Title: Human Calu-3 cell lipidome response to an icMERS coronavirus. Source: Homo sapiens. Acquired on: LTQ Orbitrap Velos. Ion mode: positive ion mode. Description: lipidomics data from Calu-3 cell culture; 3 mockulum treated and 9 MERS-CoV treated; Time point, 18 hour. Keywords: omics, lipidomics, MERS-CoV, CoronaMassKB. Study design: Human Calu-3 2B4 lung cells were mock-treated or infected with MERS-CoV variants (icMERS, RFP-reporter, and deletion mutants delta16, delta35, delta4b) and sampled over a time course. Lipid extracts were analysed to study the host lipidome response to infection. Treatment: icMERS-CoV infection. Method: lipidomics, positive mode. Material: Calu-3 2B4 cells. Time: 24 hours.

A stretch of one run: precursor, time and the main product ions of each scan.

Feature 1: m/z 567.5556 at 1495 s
#mz | Intensity
247.1018 | 0.06
267.1738 | 0.05
282.2198 | 0.17
283.2986 | 0.71
284.2257 | 1.00
285.1847 | 0.59
286.2104 | 0.15
307.1397 | 0.05
323.1801 | 0.06
325.0794 | 0.06
337.1733 | 0.05
361.3726 | 0.07
379.2767 | 0.09
423.3804 | 0.15
426.2671 | 0.17
435.3098 | 0.08
451.4552 | 0.07
477.4789 | 0.07
479.4981 | 0.06
488.4214 | 0.05
493.2411 | 0.10
495.4444 | 0.29
507.4444 | 0.21
523.5269 | 0.08
531.7219 | 0.07
539.1079 | 0.06
549.4860 | 0.74
550.6595 | 0.18

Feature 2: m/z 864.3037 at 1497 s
#mz | Intensity
392.2509 | 0.10
413.2599 | 0.11
498.3593 | 0.11
562.7484 | 0.09
582.8183 | 0.25
583.4929 | 0.35
586.1427 | 0.09
605.3416 | 0.10
621.4558 | 0.10
679.5954 | 0.30
723.7596 | 0.22
730.3909 | 0.14
736.5259 | 0.10
763.4467 | 0.16
776.6321 | 0.14
779.3970 | 0.17
785.0162 | 0.10
786.3879 | 0.15
801.8969 | 0.10
803.4869 | 0.09
804.7355 | 0.20
805.5863 | 0.23
806.5044 | 0.10
828.2939 | 0.20
829.3303 | 0.15
845.8531 | 0.58
846.6595 | 1.00
855.0172 | 0.14

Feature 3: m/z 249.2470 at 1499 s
#mz | Intensity
95.0895 | 0.17
109.1266 | 0.12
110.0943 | 0.14
121.0418 | 0.28
122.0801 | 0.32
123.0751 | 0.18
124.0264 | 0.14
135.0360 | 0.40
136.0169 | 0.73
137.0132 | 0.45
138.1066 | 0.11
149.0703 | 0.37
150.0721 | 1.00
151.0585 | 0.52
152.1077 | 0.14
153.0685 | 0.09
163.1295 | 0.15
164.0619 | 0.73
165.0415 | 0.51
166.1122 | 0.17
167.1590 | 0.15
177.1200 | 0.10
178.1295 | 0.59
179.1252 | 0.48
192.1273 | 0.45
193.1683 | 0.37
206.2249 | 0.13
207.2457 | 0.14

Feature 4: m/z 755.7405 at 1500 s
#mz | Intensity
184.0484 | 0.12
345.9763 | 0.16
364.2078 | 0.11
407.3914 | 0.11
472.3618 | 0.16
473.3949 | 0.16
474.3130 | 0.58
475.2133 | 0.20
500.2673 | 0.14
538.4298 | 0.29
539.2633 | 0.13
572.5803 | 0.12
585.4890 | 0.14
594.8503 | 0.13
597.5133 | 0.15
614.5228 | 0.33
615.5981 | 0.17
639.8545 | 0.12
651.6760 | 0.15
667.6828 | 0.26
695.6538 | 0.54
696.6955 | 0.45
697.6003 | 0.61
719.3654 | 0.12
720.6326 | 0.25
726.6565 | 0.12
737.4824 | 0.59
738.4948 | 1.00

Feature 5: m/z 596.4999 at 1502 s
#mz | Intensity
95.0849 | 0.05
109.1005 | 0.04
142.1224 | 0.04
149.1321 | 0.05
238.0783 | 0.06
245.2256 | 0.15
247.2411 | 0.05
250.0944 | 0.04
252.0929 | 0.05
259.1703 | 0.05
263.2358 | 0.40
264.2394 | 0.07
265.2524 | 0.10
266.1783 | 0.09
280.2628 | 0.27
281.2654 | 0.06
282.2780 | 0.54
283.2812 | 0.11
314.2338 | 0.32
314.7349 | 0.54
315.2331 | 1.00
346.1872 | 0.20
347.1886 | 0.18
348.1778 | 0.24
348.2111 | 0.34
349.2063 | 0.40
350.2029 | 0.85
366.1989 | 0.07

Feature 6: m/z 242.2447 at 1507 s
#mz | Intensity
83.1086 | 0.03
88.0891 | 0.05
96.1033 | 0.04
102.0553 | 0.05
109.0699 | 0.02
111.1185 | 0.02
116.1134 | 0.07
121.0744 | 0.03
128.0908 | 0.03
129.0792 | 0.04
135.0987 | 0.03
142.1708 | 0.04
143.1548 | 0.04
150.1746 | 0.05
165.1997 | 0.03
168.0851 | 0.05
169.0309 | 0.03
170.9933 | 0.06
182.2346 | 0.06
183.1997 | 0.06
184.1498 | 0.04
186.1076 | 0.03
200.0822 | 0.03
206.1817 | 0.38
207.2601 | 0.19
223.2184 | 0.06
224.2045 | 1.00
225.1901 | 0.61

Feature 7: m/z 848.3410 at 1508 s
#mz | Intensity
356.9978 | 0.07
385.3995 | 0.08
549.6981 | 0.07
566.0994 | 0.09
567.1123 | 0.16
603.4991 | 0.07
627.6051 | 0.10
648.6378 | 0.07
649.7194 | 0.22
661.7239 | 0.16
662.8599 | 0.11
663.6946 | 0.85
681.7200 | 0.06
707.5218 | 0.20
747.5235 | 1.00
748.4416 | 0.06
759.4189 | 0.06
762.8930 | 0.06
763.5345 | 0.06
784.5753 | 0.07
788.5270 | 0.22
789.6871 | 0.23
792.3892 | 0.06
804.8546 | 0.07
812.7302 | 0.27
830.1250 | 0.19
830.8121 | 0.65
831.7692 | 0.16

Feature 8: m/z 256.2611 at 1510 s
#mz | Intensity
74.0640 | 0.03
80.9435 | 0.04
88.0002 | 0.15
102.0299 | 0.14
109.1112 | 0.03
110.1263 | 0.03
111.1124 | 0.03
123.0439 | 0.02
125.0458 | 0.04
137.1623 | 0.03
139.1119 | 0.03
141.0757 | 0.02
144.1579 | 0.03
149.1306 | 0.03
150.1085 | 0.03
152.8211 | 0.03
156.1874 | 0.02
164.1941 | 0.02
171.1967 | 0.05
172.2195 | 0.04
182.1277 | 0.03
186.1991 | 0.03
196.2006 | 0.09
210.2329 | 0.02
214.1824 | 0.02
221.2225 | 0.33
238.2143 | 1.00
239.2365 | 0.49

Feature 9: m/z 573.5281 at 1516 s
#mz | Intensity
292.2015 | 0.20
304.2060 | 0.74
327.1982 | 0.03
379.2347 | 0.03
397.3527 | 0.03
423.3057 | 0.03
425.4444 | 0.08
426.4101 | 0.04
432.8765 | 0.05
433.9124 | 1.00
471.4604 | 0.04
473.3707 | 0.04
485.5752 | 0.05
488.0564 | 0.05
499.3652 | 0.10
509.9161 | 0.04
511.2587 | 0.05
513.2753 | 0.13
514.4282 | 0.09
527.4354 | 0.05
529.2610 | 0.05
530.3055 | 0.04
537.2138 | 0.04
538.4930 | 0.13
542.6375 | 0.04
555.3970 | 0.37
556.4211 | 0.49
557.5609 | 0.07

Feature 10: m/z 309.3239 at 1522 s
#mz | Intensity
95.0987 | 0.02
109.0687 | 0.03
111.0899 | 0.02
123.0419 | 0.03
125.0243 | 0.02
139.0577 | 0.02
151.1309 | 0.03
165.1237 | 0.02
179.1553 | 0.01
183.0766 | 0.02
193.2058 | 0.02
197.0531 | 0.02
205.1616 | 0.02
207.1802 | 0.02
221.1385 | 0.02
225.2661 | 0.02
235.1997 | 0.02
249.2275 | 0.02
251.1312 | 0.02
253.1999 | 0.02
263.2613 | 0.03
265.2785 | 0.01
267.0726 | 0.01
273.2567 | 0.05
282.3136 | 0.05
291.2365 | 0.30
292.2401 | 0.05
309.3276 | 1.00

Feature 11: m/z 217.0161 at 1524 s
#mz | Intensity
109.0455 | 0.06
111.0984 | 0.08
114.0157 | 0.05
115.0360 | 0.08
121.1296 | 0.12
128.9957 | 0.11
133.0601 | 0.11
135.0682 | 0.12
137.1074 | 0.03
139.0320 | 0.04
144.0580 | 0.04
147.1080 | 0.17
154.9821 | 0.77
156.9438 | 1.00
157.9190 | 0.13
160.1660 | 0.04
161.1322 | 0.12
173.0172 | 0.77
175.0100 | 0.42
176.0148 | 0.12
181.1733 | 0.03
183.1021 | 0.06
188.1967 | 0.15
189.2106 | 0.06
198.0990 | 0.03
199.0931 | 0.71

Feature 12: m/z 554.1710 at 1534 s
#mz | Intensity
218.2095 | 0.03
247.2878 | 0.04
250.2629 | 0.03
266.3221 | 0.04
271.2923 | 0.66
272.2681 | 0.49
282.3529 | 0.62
283.2840 | 0.97
284.2929 | 1.00
285.3341 | 0.16
303.2441 | 0.05
335.2703 | 0.04
338.3822 | 0.03
369.4456 | 0.03
371.1910 | 0.07
413.4160 | 0.04
414.3184 | 0.10
434.2390 | 0.03
449.4774 | 0.03
469.5190 | 0.03
480.4250 | 0.04
494.7626 | 0.03
496.4985 | 0.02
501.4155 | 0.02
519.3680 | 0.04
535.5520 | 0.14
536.4754 | 0.21
537.5612 | 0.37

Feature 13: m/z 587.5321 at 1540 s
#mz | Intensity
282.3044 | 0.18
289.3300 | 0.07
306.1743 | 0.65
307.1031 | 0.08
369.2146 | 0.08
370.0376 | 0.11
411.4009 | 0.07
446.3060 | 0.31
447.1047 | 0.35
452.1039 | 0.11
453.1844 | 0.10
487.5414 | 0.08
489.2155 | 0.14
499.4814 | 0.14
513.2758 | 0.11
527.3597 | 0.17
529.4146 | 0.08
530.3890 | 0.14
531.2466 | 1.00
532.3718 | 0.30
543.4317 | 0.12
544.3915 | 0.11
545.3936 | 0.14
551.1831 | 0.19
552.3900 | 0.17
569.4703 | 0.61
570.3798 | 0.58
572.7618 | 0.08

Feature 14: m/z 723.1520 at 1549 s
#mz | Intensity
133.0855 | 0.07
184.0726 | 0.17
208.0013 | 0.04
233.0717 | 0.03
267.9799 | 0.03
301.2511 | 1.00
441.8879 | 0.17
533.3065 | 0.03
577.5154 | 0.03
584.2047 | 0.04
590.1413 | 0.04
593.9946 | 0.03
603.3578 | 0.12
603.5298 | 0.06
625.5104 | 0.06
638.3043 | 0.03
644.1799 | 0.03

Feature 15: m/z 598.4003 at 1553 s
#mz | Intensity
163.1114 | 0.03
219.1735 | 1.00
220.1769 | 0.75
475.3982 | 0.02

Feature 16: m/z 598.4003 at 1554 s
#mz | Intensity
203.0819 | 0.02
219.1389 | 1.00
220.1206 | 0.71
475.4294 | 0.02
525.3155 | 0.06
579.8469 | 0.03
580.7397 | 0.07
581.4225 | 0.21

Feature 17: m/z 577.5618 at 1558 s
#mz | Intensity
239.1948 | 0.02
265.3101 | 0.02
270.2678 | 0.03
282.3526 | 0.14
291.2012 | 0.04
296.2656 | 1.00
308.2892 | 0.27
311.1029 | 0.02
321.3187 | 0.02
445.4424 | 0.03
492.4744 | 0.02
503.4805 | 0.04
515.4695 | 0.02
517.4206 | 0.13
518.5565 | 0.05
519.4762 | 0.04
520.3445 | 0.03
522.4427 | 0.03
532.3827 | 0.02
543.4824 | 0.02
559.6398 | 0.26
560.4956 | 0.18
561.5500 | 0.04
569.1602 | 0.08

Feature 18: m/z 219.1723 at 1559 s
#mz | Intensity
81.0290 | 0.03
92.9838 | 0.10
107.0265 | 0.35
107.9566 | 0.05
111.0696 | 0.04
120.9772 | 0.50
123.1331 | 0.24
133.1255 | 0.03
135.0263 | 0.97
137.0969 | 0.20
149.1261 | 1.00
151.1118 | 0.07
158.9744 | 0.04
161.0237 | 0.12
162.1763 | 0.05
163.1511 | 0.84
171.1800 | 0.02
173.0416 | 0.05
175.1787 | 0.05
176.1601 | 0.03
177.1359 | 0.41
177.8854 | 0.03
191.2099 | 0.15
201.1000 | 0.20
202.0706 | 0.09
203.0863 | 0.25

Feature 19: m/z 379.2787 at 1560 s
#mz | Intensity
123.1352 | 0.03
137.1363 | 0.03
139.1480 | 0.03
149.0442 | 0.05
151.1108 | 0.04
169.2124 | 0.03
177.1430 | 0.04
235.2154 | 0.07
239.1362 | 0.03
257.2737 | 0.04
273.1968 | 0.03
277.2093 | 0.06
279.2454 | 0.04
281.3099 | 0.05
291.2626 | 0.04
305.3254 | 0.07
307.1548 | 0.03
319.2433 | 0.15
320.3770 | 0.18
321.2667 | 0.08
323.3227 | 0.07
325.3039 | 0.04
333.3592 | 0.03
343.3762 | 0.06
344.3335 | 0.05
361.3343 | 1.00
362.3684 | 0.13
369.8416 | 0.03

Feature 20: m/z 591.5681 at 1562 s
#mz | Intensity
266.3282 | 0.06
274.2239 | 0.09
282.3097 | 0.27
283.2419 | 0.51
284.1725 | 0.09
293.3157 | 0.10
296.2683 | 0.36
308.3075 | 0.39
310.3817 | 0.74
396.2827 | 0.29
397.3012 | 0.19
398.3590 | 0.07
433.3589 | 0.07
450.1338 | 0.28
473.3933 | 0.07
491.4270 | 0.08
503.5873 | 0.07
506.6898 | 0.08
509.4243 | 0.06
517.6161 | 0.08
531.5552 | 0.19
532.4870 | 0.24
533.4733 | 0.39
555.6107 | 0.12
556.5815 | 0.08
573.5281 | 1.00
574.6046 | 0.63
575.6006 | 0.09

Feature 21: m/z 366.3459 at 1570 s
#mz | Intensity
109.0297 | 0.06
123.0639 | 0.13
124.1352 | 0.06
205.1877 | 0.05
207.1355 | 0.06
235.1177 | 0.06
240.2183 | 0.11
250.2080 | 0.07
265.1545 | 0.05
278.1610 | 0.07
281.0464 | 0.05
289.8492 | 0.05
292.2116 | 0.06
306.2309 | 0.14
307.2161 | 0.11
308.2965 | 0.15
309.1926 | 0.05
310.2704 | 0.10
311.1203 | 0.05
320.3857 | 0.06
321.3126 | 0.08
324.3732 | 0.25
325.1755 | 0.06
330.3392 | 0.10
331.3379 | 0.10
338.2765 | 0.12
348.2743 | 1.00
349.2719 | 0.62

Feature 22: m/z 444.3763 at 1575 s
#mz | Intensity
151.0924 | 0.04
201.1616 | 0.05
311.2932 | 1.00
388.1759 | 0.04

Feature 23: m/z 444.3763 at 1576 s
#mz | Intensity
176.9835 | 0.16
226.0069 | 0.03
257.2495 | 0.03
272.0702 | 0.03
285.2173 | 0.07
286.2805 | 0.04
304.3106 | 0.08
311.3119 | 1.00
318.2711 | 0.05
326.3747 | 0.04
327.6505 | 0.04
353.3995 | 0.04
358.7828 | 0.04
365.3718 | 0.03
367.2918 | 0.03
370.4518 | 0.04
371.2349 | 0.03
384.3339 | 0.10
385.4122 | 0.03
386.3679 | 0.04
388.3882 | 0.03
396.3460 | 0.03
399.7768 | 0.07
405.9648 | 0.03
409.3221 | 0.06
426.4168 | 0.40
427.3432 | 0.29
429.2223 | 0.05

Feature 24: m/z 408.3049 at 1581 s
#mz | Intensity
206.1205 | 0.02
220.1238 | 0.14
221.1366 | 0.83
222.1384 | 0.18
248.1545 | 0.13
249.1407 | 0.32
250.1592 | 1.00
266.1486 | 0.70
267.1669 | 0.09
278.2437 | 0.02
294.1750 | 0.06
334.4033 | 0.08
348.2815 | 0.05
362.3162 | 0.57
389.4270 | 0.03
390.3370 | 0.09
391.3051 | 0.04
406.3332 | 0.20
408.3036 | 0.05

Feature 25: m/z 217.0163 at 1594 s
#mz | Intensity
111.0303 | 0.10
114.1227 | 0.04
115.0007 | 0.19
119.0343 | 0.05
121.1000 | 0.05
129.1221 | 0.06
130.0295 | 0.03
133.0649 | 0.05
147.0684 | 0.10
149.0679 | 0.04
155.0708 | 0.42
156.1911 | 0.03
157.0622 | 1.00
158.0013 | 0.06
159.1556 | 0.05
161.0160 | 0.12
173.0900 | 0.84
175.0869 | 0.30
175.9630 | 0.10
181.0273 | 0.05
194.0631 | 0.03
199.0460 | 0.81
200.2109 | 0.04

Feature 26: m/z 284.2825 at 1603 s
#mz | Intensity
111.0698 | 0.02
114.1176 | 0.03
128.0710 | 0.02
129.1211 | 0.02
136.1077 | 0.02
137.0526 | 0.03
138.0818 | 0.03
142.1089 | 0.02
143.1057 | 0.03
149.1095 | 0.03
150.1193 | 0.03
152.1022 | 0.02
157.1063 | 0.03
163.1725 | 0.02
164.1443 | 0.03
165.1682 | 0.03
171.1548 | 0.03
178.1964 | 0.04
185.1671 | 0.03
199.2452 | 0.04
213.2053 | 0.03
227.2390 | 0.04
247.2923 | 0.06
248.2740 | 0.54
249.2702 | 0.44
265.2921 | 0.04
266.2915 | 1.00
267.2791 | 0.83

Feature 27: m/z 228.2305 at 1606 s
#mz | Intensity
95.1096 | 0.03
97.1187 | 0.03
109.0204 | 0.04
111.0688 | 0.02
129.0675 | 0.02
151.0332 | 0.03
175.0590 | 0.45
193.1013 | 1.00
210.1508 | 0.15
211.1123 | 0.97

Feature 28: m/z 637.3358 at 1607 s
#mz | Intensity
147.1165 | 0.04
165.0306 | 0.44
173.0357 | 0.02
229.0982 | 0.06
239.0825 | 0.05
241.0618 | 0.16
297.1240 | 0.25
337.0228 | 0.07
353.1863 | 1.00
393.0855 | 0.07
469.1138 | 0.02
469.1560 | 0.03
525.1542 | 0.06
525.2214 | 0.22
581.2074 | 0.05
581.2830 | 0.37
637.3397 | 0.16

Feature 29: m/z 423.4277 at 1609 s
#mz | Intensity
140.0856 | 1.00
155.0206 | 0.05
349.4205 | 0.12
363.4084 | 0.03
367.2625 | 0.02
387.4182 | 0.03
405.3813 | 0.34
406.4404 | 0.08
415.0290 | 0.03

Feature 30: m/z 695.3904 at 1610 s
#mz | Intensity
353.1861 | 0.04
581.2747 | 0.17
637.3388 | 1.00
695.3917 | 0.69
